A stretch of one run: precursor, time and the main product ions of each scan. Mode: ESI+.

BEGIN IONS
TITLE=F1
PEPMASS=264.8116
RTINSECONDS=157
253.085 9
247.109 48
246.121 13
245.121 100
235.240 16
234.934 23
229.049 17
228.115 9
227.031 51
220.015 11
217.155 31
209.127 18
207.085 16
199.125 19
189.114 33
185.170 18
181.027 9
177.098 13
173.976 13
163.088 19
159.144 16
143.084 10
END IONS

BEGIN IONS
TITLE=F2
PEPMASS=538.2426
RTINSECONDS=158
521.036 33
518.922 19
514.907 18
502.971 16
502.011 27
501.686 15
472.823 17
424.042 43
423.118 19
407.018 25
406.037 40
388.038 28
384.868 25
367.017 23
295.959 100
281.993 34
280.017 52
279.107 20
278.010 75
264.007 34
261.933 16
251.917 19
END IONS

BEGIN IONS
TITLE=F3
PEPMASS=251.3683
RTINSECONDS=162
234.024 35
233.099 34
232.143 100
231.139 15
226.116 18
221.098 14
215.074 66
213.099 14
209.084 18
207.953 40
207.068 15
205.240 13
203.068 20
177.096 13
173.144 22
169.143 29
164.937 15
159.834 19
153.085 20
149.084 24
146.964 15
133.147 13
END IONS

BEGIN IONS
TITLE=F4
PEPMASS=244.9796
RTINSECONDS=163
227.087 10
226.072 7
225.071 53
216.963 4
209.151 4
208.023 8
207.062 100
201.068 3
199.181 3
199.027 5
197.171 3
189.116 18
185.124 3
181.145 3
170.999 6
165.073 7
161.100 11
147.102 13
143.039 10
135.049 8
129.048 4
120.137 6
END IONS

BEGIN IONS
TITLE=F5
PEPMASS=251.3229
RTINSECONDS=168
236.804 18
234.047 22
233.084 85
232.064 50
231.171 41
226.807 36
221.897 14
221.018 21
215.056 100
207.973 45
206.988 29
206.075 18
205.166 34
194.082 13
190.970 26
189.075 32
173.035 30
169.111 18
167.030 20
151.133 12
149.092 15
134.079 20
END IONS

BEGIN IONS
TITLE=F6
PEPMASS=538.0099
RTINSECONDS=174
522.834 33
520.942 33
519.787 86
519.027 83
517.878 25
503.243 27
500.870 23
480.867 23
473.870 23
464.935 33
423.967 100
423.019 31
422.664 23
407.008 40
406.011 98
387.975 43
308.178 23
297.034 26
295.989 35
291.698 23
279.980 44
252.050 75
END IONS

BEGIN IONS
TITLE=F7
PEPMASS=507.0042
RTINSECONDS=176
490.049 24
489.739 17
489.121 16
488.913 22
488.094 17
472.234 19
470.876 24
470.203 18
468.150 16
461.868 23
460.878 19
449.913 22
446.786 19
443.996 20
437.142 24
419.108 64
401.187 17
392.013 24
391.114 62
336.105 43
265.042 100
263.054 19
END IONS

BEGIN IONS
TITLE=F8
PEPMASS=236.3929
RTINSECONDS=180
220.073 7
218.236 17
217.108 100
216.114 7
208.196 7
207.104 28
199.147 18
194.087 8
193.065 28
191.033 17
190.096 14
189.128 37
187.790 7
176.126 27
175.085 21
173.115 7
163.031 15
148.178 7
147.161 20
136.998 7
118.043 9
109.115 9
END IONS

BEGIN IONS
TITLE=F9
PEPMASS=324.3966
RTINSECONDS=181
318.242 9
313.959 8
312.366 8
307.226 11
306.185 35
305.129 10
304.908 10
279.025 10
275.803 8
266.255 12
265.335 7
259.027 13
234.964 11
234.109 100
233.776 7
222.992 6
222.108 13
219.022 7
201.116 6
195.086 6
194.035 5
163.147 9
END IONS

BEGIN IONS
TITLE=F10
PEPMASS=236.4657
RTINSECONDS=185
221.147 9
220.046 29
218.083 16
217.192 100
208.088 21
206.995 65
199.209 35
193.051 17
192.141 18
191.118 36
189.137 49
176.072 18
175.080 24
173.109 22
163.112 24
161.090 20
159.025 9
149.146 11
147.115 18
136.112 9
135.057 17
123.056 10
END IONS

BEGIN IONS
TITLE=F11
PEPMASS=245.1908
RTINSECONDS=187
227.055 100
226.125 25
222.087 19
217.080 42
215.070 40
209.093 29
207.032 26
203.086 20
199.150 70
191.109 21
189.117 21
187.122 20
186.951 23
183.055 29
167.059 22
159.137 19
157.035 19
145.130 19
141.049 23
135.069 18
121.055 29
120.065 46
END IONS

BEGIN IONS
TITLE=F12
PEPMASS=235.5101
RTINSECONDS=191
219.929 5
217.144 100
216.123 14
213.834 8
212.209 6
207.096 17
191.076 16
189.919 11
189.156 20
187.954 6
179.009 8
176.030 17
175.069 8
163.079 22
161.938 8
161.069 26
160.138 7
159.049 11
157.080 7
147.129 12
137.085 9
119.078 11
END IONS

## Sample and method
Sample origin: Fungi
MS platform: amaZon X
Preparation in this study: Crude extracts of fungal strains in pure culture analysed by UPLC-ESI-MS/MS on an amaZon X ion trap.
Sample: setting: root endosphere isolate; method: UPLC-ESI-MS/MS, amaZon X; material: crude extract of pure fungal culture
Study: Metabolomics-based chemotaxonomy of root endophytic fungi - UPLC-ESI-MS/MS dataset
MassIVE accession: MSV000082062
